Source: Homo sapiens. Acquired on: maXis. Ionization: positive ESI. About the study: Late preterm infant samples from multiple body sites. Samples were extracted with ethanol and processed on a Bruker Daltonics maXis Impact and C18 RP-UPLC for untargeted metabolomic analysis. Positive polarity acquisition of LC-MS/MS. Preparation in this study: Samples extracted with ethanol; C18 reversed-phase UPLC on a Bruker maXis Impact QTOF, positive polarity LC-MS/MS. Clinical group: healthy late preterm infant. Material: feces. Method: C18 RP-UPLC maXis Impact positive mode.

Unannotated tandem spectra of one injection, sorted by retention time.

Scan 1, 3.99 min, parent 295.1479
{"masses": [81.0696, 105.0312, 105.0672, 107.0850, 121.0628, 127.1102, 131.0806, 135.0779, 137.0940, 145.0981, 147.1153, 149.0964, 160.9911, 178.9964, 189.0418, 197.0088, 201.0166, 215.0219, 241.0726, 259.0825, 276.1910, 295.1485], "heights": [71, 71, 56, 74, 54, 62, 67, 80, 49, 72, 50, 87, 54, 69, 77, 182, 51, 340, 64, 94, 207, 999]}

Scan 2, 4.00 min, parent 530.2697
{"masses": [119.0835, 126.0198, 185.1294, 197.1277, 208.0618, 209.1306, 211.1461, 223.1454, 227.1391, 229.1544, 315.2089, 317.2237, 333.2153, 335.2330, 336.2357, 351.2279, 353.2416, 458.2269, 460.2440, 461.2507, 476.2379, 478.2520], "heights": [152, 780, 155, 189, 397, 331, 158, 229, 324, 216, 212, 188, 627, 773, 201, 267, 377, 208, 999, 167, 306, 570]}

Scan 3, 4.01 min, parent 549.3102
{"masses": [89.0572, 133.0848, 233.0759, 335.2303, 337.1005, 338.1021, 365.1289, 460.2416, 478.2584, 529.2059], "heights": [59, 79, 156, 50, 999, 186, 56, 65, 78, 33]}

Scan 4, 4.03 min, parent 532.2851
{"masses": [126.0200, 208.0608, 209.1295, 211.1454, 225.1623, 227.1408, 229.1560, 235.1467, 243.1730, 253.1555, 317.2216, 318.2260, 335.2322, 336.2361, 353.2429, 354.2446, 460.2450, 461.2483, 462.2439, 478.2549, 479.2596, 496.2656], "heights": [514, 187, 84, 114, 127, 191, 117, 94, 90, 178, 312, 100, 999, 248, 393, 132, 814, 293, 93, 521, 175, 90]}

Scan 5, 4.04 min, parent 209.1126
{"masses": [77.0360, 79.0540, 91.0528, 95.0468, 105.0322, 105.0667, 106.0378, 107.0837, 137.0932, 149.0576], "heights": [104, 35, 48, 125, 999, 37, 32, 40, 39, 442]}

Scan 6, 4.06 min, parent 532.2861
{"masses": [126.0199, 199.1466, 208.0636, 209.1303, 211.1434, 225.1601, 227.1394, 229.1561, 235.1465, 243.1724, 253.1559, 317.2248, 321.1251, 335.2310, 336.2340, 353.2430, 354.2474, 403.1811, 460.2439, 461.2485, 478.2569, 479.2585], "heights": [554, 205, 187, 141, 114, 111, 259, 186, 121, 130, 190, 313, 114, 973, 281, 318, 127, 353, 999, 260, 532, 251]}

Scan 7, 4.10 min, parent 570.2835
{"masses": [156.0791, 157.0823, 158.0923, 183.0896, 184.0751, 239.1153, 291.0866, 342.1753, 343.1808, 365.1306, 384.1869, 385.1896, 398.1224, 487.1598, 570.2896], "heights": [999, 109, 46, 140, 39, 75, 49, 170, 37, 33, 435, 103, 41, 61, 100]}

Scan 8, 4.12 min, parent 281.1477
{"masses": [105.0300, 107.0460, 153.0669, 165.0679, 181.0630, 183.0796, 193.0652, 197.0117, 197.0586, 199.0728, 207.0777, 210.0649, 211.0726, 212.0775, 213.0865, 215.0227, 225.0873, 226.0873, 239.1070, 263.2102, 264.2121, 281.1483], "heights": [70, 101, 56, 163, 76, 129, 112, 61, 297, 64, 99, 63, 999, 180, 77, 55, 192, 59, 60, 372, 61, 79]}

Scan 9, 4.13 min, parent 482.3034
{"masses": [95.0843, 147.1142, 157.0988, 158.0766, 159.1157, 183.1163, 197.1290, 209.1309, 211.1450, 225.1625, 227.1423, 317.2210, 318.2246, 335.2331, 336.2378, 353.2440, 354.2426, 410.2611, 411.2649, 428.2752, 479.2524, 480.2546], "heights": [104, 112, 143, 104, 191, 110, 175, 181, 114, 124, 346, 399, 151, 999, 290, 339, 173, 623, 271, 350, 278, 127]}

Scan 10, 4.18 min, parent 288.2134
{"masses": [85.0268, 86.0295, 127.1082, 144.1005, 229.1406, 288.2136], "heights": [999, 33, 33, 127, 103, 184]}

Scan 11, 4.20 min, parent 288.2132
{"masses": [85.0266, 86.0316, 144.0996, 229.1408, 288.2138], "heights": [999, 37, 109, 71, 148]}

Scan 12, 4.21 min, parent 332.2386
{"masses": [85.0269, 105.0317, 109.0630, 125.0566, 145.0472, 149.0579, 150.0625, 332.2394], "heights": [138, 259, 34, 32, 42, 999, 81, 76]}

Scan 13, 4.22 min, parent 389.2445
{"masses": [105.0327, 109.0642, 109.1002, 125.0947, 149.0577, 149.0939, 155.1058, 167.0659, 189.1006, 191.0948, 195.0571, 215.0189, 217.0775, 227.1233, 235.0936, 247.0815, 291.0982, 305.0745, 333.1652, 373.1907, 387.2302, 389.2456], "heights": [18, 17, 24, 13, 16, 19, 14, 17, 17, 22, 13, 14, 72, 16, 50, 32, 13, 22, 25, 16, 19, 999]}

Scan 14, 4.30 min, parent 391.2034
{"masses": [121.0988, 145.0996, 151.1099, 165.0893, 181.0462, 193.1234, 215.0232, 227.1368, 229.0744, 230.1362, 249.1021, 251.1223, 252.1255, 276.0739, 335.1772, 373.1921, 375.2026, 388.3141, 389.1328, 389.1843, 389.2427, 391.2055], "heights": [58, 56, 78, 59, 61, 56, 76, 78, 57, 69, 56, 104, 61, 61, 54, 152, 113, 69, 58, 204, 226, 999]}

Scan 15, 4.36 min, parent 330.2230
{"masses": [95.0838, 105.0314, 121.0994, 125.0575, 127.1092, 135.1137, 149.0576, 149.0936, 163.1103, 181.1204, 191.1038, 209.1140, 210.1170, 231.0521, 277.0911, 277.1758, 295.1844], "heights": [30, 275, 37, 161, 97, 37, 999, 33, 74, 61, 70, 347, 50, 32, 56, 33, 39]}

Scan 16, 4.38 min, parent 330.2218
{"masses": [105.0325, 125.0579, 127.1095, 149.0580, 150.0608, 181.1202, 191.1039, 209.1143], "heights": [185, 87, 40, 999, 85, 36, 41, 174]}

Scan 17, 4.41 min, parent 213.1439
{"masses": [77.0362, 91.0526, 95.0475, 105.0325, 106.0358, 107.0832, 149.0578, 150.0616], "heights": [80, 40, 119, 999, 101, 31, 463, 54]}

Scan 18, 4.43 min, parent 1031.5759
{"masses": [337.2484, 462.2603, 463.2635, 464.2621, 480.2709, 481.2736, 482.2725, 498.2806, 499.2843, 516.2908, 517.2949, 1031.5767], "heights": [114, 999, 284, 77, 502, 147, 43, 347, 104, 137, 40, 76]}

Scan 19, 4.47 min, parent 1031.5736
{"masses": [337.2474, 338.2510, 462.2601, 463.2629, 464.2613, 480.2706, 481.2736, 482.2723, 498.2809, 499.2835, 500.2826, 516.2913, 517.2953, 1031.5784], "heights": [115, 30, 999, 302, 84, 493, 146, 45, 332, 116, 33, 114, 42, 55]}

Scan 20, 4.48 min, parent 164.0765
{"masses": [77.0364, 95.0474, 105.0336, 106.0352], "heights": [223, 282, 999, 92]}

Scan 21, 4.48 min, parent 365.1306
{"masses": [105.0327, 107.0850, 109.0640, 119.0826, 131.0855, 135.0780, 137.0948, 145.0970, 149.0216, 149.0583, 151.1109, 159.1132, 167.0688, 215.0192, 243.0946, 261.1063, 265.1345, 305.1324, 307.1896, 363.1729, 363.2090, 365.1296], "heights": [259, 190, 146, 120, 156, 256, 167, 161, 415, 256, 128, 131, 202, 281, 184, 178, 134, 298, 120, 569, 381, 999]}

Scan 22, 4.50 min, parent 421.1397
{"masses": [93.0689, 95.0819, 105.0329, 107.0838, 111.0776, 145.0983, 149.0576, 157.0857, 177.0884, 179.1061, 180.9871, 193.1230, 221.1118, 229.0646, 255.1180, 299.1045, 333.0862, 335.1827, 401.2134, 418.2247, 419.2340, 421.1402], "heights": [7, 9, 12, 16, 9, 9, 21, 9, 8, 8, 18, 8, 8, 9, 10, 14, 12, 20, 8, 8, 101, 999]}

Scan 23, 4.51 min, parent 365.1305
{"masses": [93.0691, 105.0323, 107.0819, 109.0628, 119.0843, 125.0564, 135.0814, 149.0209, 149.0610, 149.0924, 151.0721, 163.1109, 178.9993, 197.0086, 215.0207, 243.0950, 305.1324, 313.0905, 347.1729, 363.1726, 363.2047, 365.1308], "heights": [153, 206, 135, 209, 139, 132, 155, 256, 225, 183, 134, 225, 199, 540, 382, 300, 209, 181, 134, 415, 284, 999]}

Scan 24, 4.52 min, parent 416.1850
{"masses": [83.0472, 105.0311, 111.0781, 125.0938, 139.0709, 147.0764, 149.0580, 160.9892, 163.0731, 167.0708, 178.9994, 197.0096, 209.1174, 215.0188, 255.1497, 258.0974, 261.1081, 295.0776, 296.0949, 313.0946, 399.1041, 414.3295], "heights": [90, 450, 66, 142, 66, 64, 615, 63, 118, 70, 79, 204, 97, 256, 67, 159, 94, 118, 552, 162, 106, 999]}

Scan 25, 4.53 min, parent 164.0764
{"masses": [77.0365, 95.0470, 105.0328, 106.0370], "heights": [200, 283, 999, 70]}

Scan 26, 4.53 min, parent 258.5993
{"masses": [77.0369, 95.0470, 105.0315, 106.0352, 112.9888, 133.0150, 160.9892, 163.0730, 164.0762, 178.9988, 180.0000, 191.0579, 197.0094, 198.0126, 211.0243, 215.0196, 216.0235, 229.0353, 233.0285], "heights": [33, 73, 999, 106, 31, 30, 159, 351, 44, 335, 34, 33, 622, 51, 71, 893, 83, 42, 46]}

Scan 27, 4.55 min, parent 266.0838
{"masses": [77.0359, 95.0462, 105.0311, 130.9770, 132.9710, 146.9733, 148.9874, 150.9820, 151.9839, 163.0724, 164.9618, 168.9934, 182.9710, 187.0040, 191.0143, 194.9698, 197.0058, 200.9813, 209.0227, 212.9826, 230.9946, 253.0127], "heights": [70, 84, 999, 219, 58, 87, 147, 741, 52, 117, 65, 311, 48, 49, 92, 64, 52, 68, 358, 147, 75, 256]}

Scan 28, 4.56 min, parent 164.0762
{"masses": [77.0367, 95.0469, 105.0326, 106.0362], "heights": [219, 297, 999, 71]}

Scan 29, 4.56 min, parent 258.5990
{"masses": [95.0474, 105.0314, 106.0347, 112.9884, 133.0150, 160.9887, 163.0729, 164.0755, 178.9990, 191.0567, 197.0093, 198.0128, 211.0240, 215.0196, 216.0235, 229.0346, 233.0287], "heights": [57, 999, 96, 35, 34, 148, 313, 37, 302, 33, 540, 59, 42, 850, 65, 43, 48]}

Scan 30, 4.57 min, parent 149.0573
{"masses": [77.0369, 91.0518, 95.0470, 105.0325, 106.0362, 149.0566], "heights": [122, 31, 355, 999, 104, 208]}

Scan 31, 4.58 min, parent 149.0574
{"masses": [77.0364, 91.0499, 95.0469, 105.0107, 105.0326, 106.0357, 149.0576], "heights": [213, 40, 289, 41, 999, 130, 131]}

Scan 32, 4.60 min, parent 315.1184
{"masses": [85.0260, 105.0309, 149.0571, 150.0606, 209.0560, 255.1556], "heights": [127, 368, 999, 82, 133, 31]}

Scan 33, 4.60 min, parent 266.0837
{"masses": [95.0452, 105.0307, 106.0337, 119.0834, 132.9716, 134.9870, 136.9963, 148.9859, 150.9820, 151.9833, 163.0717, 168.9906, 191.0139, 194.9689, 197.0105, 200.9826, 205.0145, 209.0209, 212.9815, 215.0186, 230.9938, 253.0119], "heights": [66, 413, 120, 64, 110, 84, 299, 115, 999, 137, 121, 489, 145, 108, 91, 103, 72, 281, 292, 138, 88, 361]}

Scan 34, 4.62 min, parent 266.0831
{"masses": [81.0307, 105.0320, 134.9870, 146.9689, 148.9864, 150.9818, 151.9826, 163.0735, 164.9824, 168.9918, 182.9691, 187.0002, 191.0112, 194.9709, 200.9807, 205.0104, 207.0274, 209.0226, 212.9805, 230.9930, 235.0011, 253.0113], "heights": [63, 537, 79, 54, 185, 999, 55, 104, 52, 571, 54, 57, 113, 95, 69, 57, 110, 303, 360, 109, 74, 361]}

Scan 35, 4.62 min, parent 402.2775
{"masses": [81.0678, 83.0840, 95.0834, 97.0989, 107.0827, 121.0994, 125.0939, 137.1303, 144.0988, 155.1407, 157.0830, 163.1447, 171.1003, 181.1560, 189.1086, 199.1654, 215.0188, 217.1395, 227.1250, 245.1345, 258.0983, 402.2762], "heights": [111, 220, 194, 145, 99, 129, 274, 219, 125, 360, 96, 279, 168, 230, 131, 152, 155, 129, 143, 189, 89, 999]}

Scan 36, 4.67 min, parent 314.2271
{"masses": [85.0264, 86.0290, 97.0624, 105.0312, 135.1145, 144.0995, 149.0571, 150.0599, 153.1251, 255.1548, 314.2272], "heights": [999, 39, 31, 185, 80, 148, 469, 54, 36, 112, 266]}

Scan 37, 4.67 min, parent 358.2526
{"masses": [79.0514, 81.0674, 85.0265, 95.0835, 96.0857, 105.0312, 111.0773, 123.0785, 137.1301, 138.1327, 144.0992, 145.0482, 145.1001, 155.1050, 155.1405, 156.1449, 163.0733, 198.1857, 215.0197, 281.1736, 299.1785, 358.2510], "heights": [79, 262, 327, 999, 116, 294, 53, 56, 946, 99, 302, 76, 49, 62, 553, 64, 601, 53, 64, 53, 57, 743]}

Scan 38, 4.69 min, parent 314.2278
{"masses": [81.0676, 85.0262, 93.0669, 95.0839, 97.0628, 105.0312, 106.0348, 107.0836, 109.0986, 135.1151, 144.0989, 149.0571, 149.1300, 150.0605, 153.1256, 255.1535, 314.2270], "heights": [46, 999, 35, 49, 33, 412, 38, 45, 52, 75, 143, 994, 37, 91, 39, 88, 192]}

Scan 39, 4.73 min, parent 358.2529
{"masses": [79.0518, 81.0675, 83.0813, 85.0267, 95.0835, 105.0317, 105.0695, 109.0991, 121.0274, 135.0801, 137.1293, 138.1332, 144.0994, 145.0472, 155.1414, 156.1432, 163.0731, 197.0092, 215.0153, 245.0668, 299.1815, 358.2521], "heights": [38, 398, 34, 53, 758, 187, 46, 41, 36, 48, 636, 47, 168, 65, 595, 42, 386, 39, 53, 37, 81, 999]}

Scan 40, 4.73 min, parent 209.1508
{"masses": [77.0356, 91.0507, 95.0471, 105.0313, 105.0674, 106.0345, 107.0836, 123.0779, 149.0575, 151.1094], "heights": [61, 33, 115, 999, 60, 46, 31, 73, 369, 31]}

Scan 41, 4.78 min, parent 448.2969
{"masses": [133.0984, 145.0981, 157.0986, 158.0794, 159.1142, 161.1298, 185.1281, 199.1454, 209.1288, 211.1440, 213.1598, 225.1597, 227.1392, 227.1764, 229.1536, 295.2368, 319.2356, 320.2414, 337.2470, 338.2498, 412.2762, 413.2804], "heights": [142, 132, 171, 323, 266, 124, 159, 259, 291, 161, 345, 177, 327, 237, 139, 127, 490, 125, 999, 252, 996, 267]}

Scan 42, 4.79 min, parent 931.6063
{"masses": [337.2469, 338.2498, 412.2772, 413.2806, 414.2832, 430.2872, 431.2907, 432.2928, 448.2974, 449.3004, 466.3074, 467.3106], "heights": [173, 43, 999, 290, 42, 726, 220, 34, 287, 78, 367, 108]}

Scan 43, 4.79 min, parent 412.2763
{"masses": [119.0829, 133.0970, 145.0994, 147.1132, 149.0571, 157.0976, 158.0789, 159.1144, 171.1130, 173.1298, 185.1287, 199.1441, 209.1284, 211.1448, 213.1608, 227.1389, 227.1757, 319.2354, 337.2465, 338.2512, 355.2759, 412.2746], "heights": [199, 216, 350, 238, 999, 229, 288, 317, 206, 192, 248, 407, 399, 280, 402, 457, 213, 458, 756, 423, 198, 537]}

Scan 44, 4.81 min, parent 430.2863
{"masses": [83.0828, 97.0989, 107.0830, 125.0936, 135.0775, 143.1046, 149.0568, 153.0882, 171.0987, 189.1093, 199.1441, 227.1242, 228.1270, 235.1286, 245.1342, 246.1381, 319.2358, 337.2459, 397.2151, 412.2760, 415.2243, 430.2868], "heights": [56, 240, 111, 672, 73, 83, 77, 122, 332, 583, 55, 943, 81, 60, 999, 63, 73, 107, 102, 110, 106, 64]}

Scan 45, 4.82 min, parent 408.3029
{"masses": [100.0740, 119.0818, 147.1130, 159.1142, 161.1291, 171.1146, 185.1309, 199.1441, 209.1300, 211.1449, 213.1613, 227.1394, 227.1758, 241.1916, 291.1078, 295.2384, 319.2356, 320.2391, 337.2462, 338.2483, 354.2727, 355.2776], "heights": [175, 146, 145, 304, 144, 201, 142, 407, 259, 180, 414, 458, 276, 142, 182, 174, 505, 146, 999, 330, 884, 203]}

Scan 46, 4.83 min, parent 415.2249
{"masses": [79.0525, 81.0682, 83.0838, 97.0980, 105.0309, 105.0673, 107.0836, 109.0987, 125.0940, 126.0974, 133.0991, 135.0775, 137.0933, 145.0997, 149.0574, 153.0896, 171.0988, 189.1097, 190.1129, 227.1249, 261.1042, 415.2229], "heights": [104, 73, 267, 584, 111, 62, 200, 56, 999, 116, 56, 133, 86, 62, 136, 68, 319, 400, 85, 283, 131, 295]}

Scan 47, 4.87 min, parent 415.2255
{"masses": [79.0519, 81.0689, 83.0831, 97.0998, 98.1018, 107.0835, 125.0938, 126.0966, 135.0771, 147.1171, 149.0578, 153.0886, 171.0986, 175.1100, 189.1091, 227.1261, 228.1268, 235.1314, 261.1084, 397.2151, 412.3134, 415.2246], "heights": [42, 69, 126, 462, 62, 210, 999, 113, 117, 43, 44, 111, 344, 52, 414, 507, 62, 52, 66, 83, 59, 400]}

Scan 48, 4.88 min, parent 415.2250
{"masses": [81.0671, 83.0837, 95.0844, 97.0989, 107.0836, 109.0988, 125.0937, 126.0974, 133.0972, 135.0782, 143.1049, 153.0878, 159.1146, 171.0996, 175.1082, 189.1086, 227.1237, 228.1290, 235.1279, 397.2160, 412.3120, 415.2244], "heights": [49, 172, 49, 578, 276, 55, 999, 94, 53, 99, 65, 95, 44, 332, 42, 444, 517, 59, 52, 60, 41, 246]}

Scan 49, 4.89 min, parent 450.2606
{"masses": [81.0678, 83.0832, 97.0989, 107.0828, 125.0937, 143.1046, 153.0895, 165.0882, 171.0993, 189.1092, 211.1477, 227.1244, 228.1295, 245.0692, 245.1345, 246.1376, 395.2899, 397.2129, 398.2167, 415.2269, 429.2852, 447.2276], "heights": [36, 42, 127, 85, 368, 60, 87, 39, 198, 376, 40, 999, 145, 47, 557, 80, 70, 158, 45, 313, 40, 58]}

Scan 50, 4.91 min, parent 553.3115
{"masses": [184.0713, 194.1147, 195.1172, 239.1370, 261.1055, 279.2021, 280.2029, 307.1964, 308.1992, 309.1997, 335.1904, 336.1953, 551.3056], "heights": [36, 654, 73, 66, 31, 230, 46, 999, 212, 32, 168, 41, 70]}

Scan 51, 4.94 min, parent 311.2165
{"masses": [81.0684, 91.0516, 95.0464, 95.0829, 105.0313, 105.0669, 109.1000, 119.0839, 123.0774, 133.0995, 139.1101, 145.0986, 147.1136, 149.0574, 159.1158, 163.1077, 179.1040, 195.1337, 215.0202, 275.1956, 293.2039, 309.2045], "heights": [105, 115, 99, 144, 516, 99, 91, 120, 147, 66, 115, 96, 86, 999, 86, 117, 71, 78, 70, 93, 153, 72]}

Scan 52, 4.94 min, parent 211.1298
{"masses": [77.0367, 81.0301, 95.0477, 105.0316, 105.0684, 106.0328, 149.0578, 150.0615], "heights": [56, 31, 121, 999, 42, 53, 531, 62]}

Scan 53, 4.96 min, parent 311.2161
{"masses": [81.0665, 93.0661, 95.0462, 95.0849, 99.0786, 105.0317, 105.0672, 107.0818, 109.0995, 121.0976, 123.0785, 125.0547, 133.1004, 137.0947, 139.1092, 145.0980, 149.0573, 151.1092, 165.0870, 193.1185, 217.0727, 235.0820], "heights": [100, 101, 114, 198, 85, 536, 108, 112, 202, 116, 86, 102, 81, 94, 105, 117, 999, 139, 102, 91, 95, 147]}

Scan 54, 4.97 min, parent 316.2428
{"masses": [85.0261, 105.0310, 144.0994, 149.0573, 150.0606, 155.1404, 257.1703, 316.2430], "heights": [999, 236, 174, 640, 69, 97, 199, 420]}

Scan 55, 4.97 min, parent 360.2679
{"masses": [83.0834, 85.0265, 95.0837, 103.0366, 105.0318, 105.0662, 106.0341, 107.0837, 119.0808, 121.0970, 125.0938, 144.1000, 145.0475, 145.1006, 151.0719, 153.0892, 163.0724, 163.1469, 164.0755, 283.1808, 301.1942, 360.2696], "heights": [72, 999, 97, 60, 627, 50, 55, 89, 53, 70, 72, 234, 134, 61, 62, 62, 845, 123, 52, 94, 53, 883]}

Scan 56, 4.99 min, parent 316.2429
{"masses": [85.0262, 86.0295, 105.0312, 144.0993, 149.0571, 155.1406, 257.1712, 316.2431], "heights": [999, 39, 77, 131, 183, 77, 113, 256]}

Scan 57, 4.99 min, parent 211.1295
{"masses": [77.0367, 79.0521, 91.0500, 95.0470, 105.0316, 105.0660, 106.0354, 129.0689, 149.0571, 150.0635], "heights": [98, 34, 47, 186, 999, 58, 75, 33, 555, 34]}

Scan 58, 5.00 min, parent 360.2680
{"masses": [85.0257, 86.0302, 95.0853, 105.0311, 109.0642, 111.0781, 121.0992, 135.0431, 144.0994, 145.0479, 145.1006, 149.0562, 163.0730, 164.0756, 175.1472, 179.0667, 193.1180, 197.0096, 227.1351, 245.0630, 283.1854, 360.2676], "heights": [670, 58, 97, 999, 72, 52, 80, 209, 224, 163, 128, 169, 952, 85, 53, 225, 57, 91, 65, 60, 94, 679]}

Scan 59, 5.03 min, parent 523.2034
{"masses": [117.0673, 119.0839, 127.1101, 129.0692, 131.0822, 133.0987, 143.0824, 159.1138, 163.0733, 183.1149, 201.1246, 223.1056, 283.1266, 343.1456, 403.1657, 404.1586, 463.1844, 464.1871, 520.2864, 521.2709, 521.3068, 523.2049], "heights": [248, 70, 70, 73, 104, 66, 117, 81, 116, 126, 220, 88, 121, 167, 339, 72, 673, 237, 153, 261, 364, 999]}

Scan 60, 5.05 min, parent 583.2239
{"masses": [95.0476, 117.0674, 143.0824, 159.1152, 183.1146, 201.1241, 202.1259, 261.1446, 267.1509, 283.1284, 343.1470, 403.1658, 404.1683, 463.1839, 464.1878, 523.2035, 524.2067, 525.2114, 580.3438, 581.2791, 581.3464, 583.2239], "heights": [47, 48, 253, 74, 49, 265, 43, 52, 44, 91, 127, 250, 42, 356, 67, 636, 202, 39, 71, 39, 97, 999]}

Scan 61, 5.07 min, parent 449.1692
{"masses": [95.0830, 97.0980, 107.0843, 119.0827, 121.0992, 125.0932, 139.1080, 145.0976, 159.1138, 171.0983, 189.1115, 203.1245, 227.1237, 233.0786, 241.1405, 245.1345, 259.1493, 333.0887, 334.0915, 429.2899, 447.2239, 449.1689], "heights": [26, 30, 28, 26, 63, 63, 51, 26, 26, 39, 38, 61, 94, 44, 68, 84, 58, 300, 55, 67, 75, 999]}

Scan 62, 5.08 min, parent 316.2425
{"masses": [85.0261, 105.0312, 106.0344, 149.0570, 150.0603, 163.0729, 316.2437], "heights": [123, 408, 32, 999, 113, 42, 44]}

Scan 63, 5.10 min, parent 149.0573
{"masses": [77.0367, 79.0504, 95.0468, 105.0326, 106.0389, 149.0570], "heights": [215, 31, 273, 999, 50, 205]}
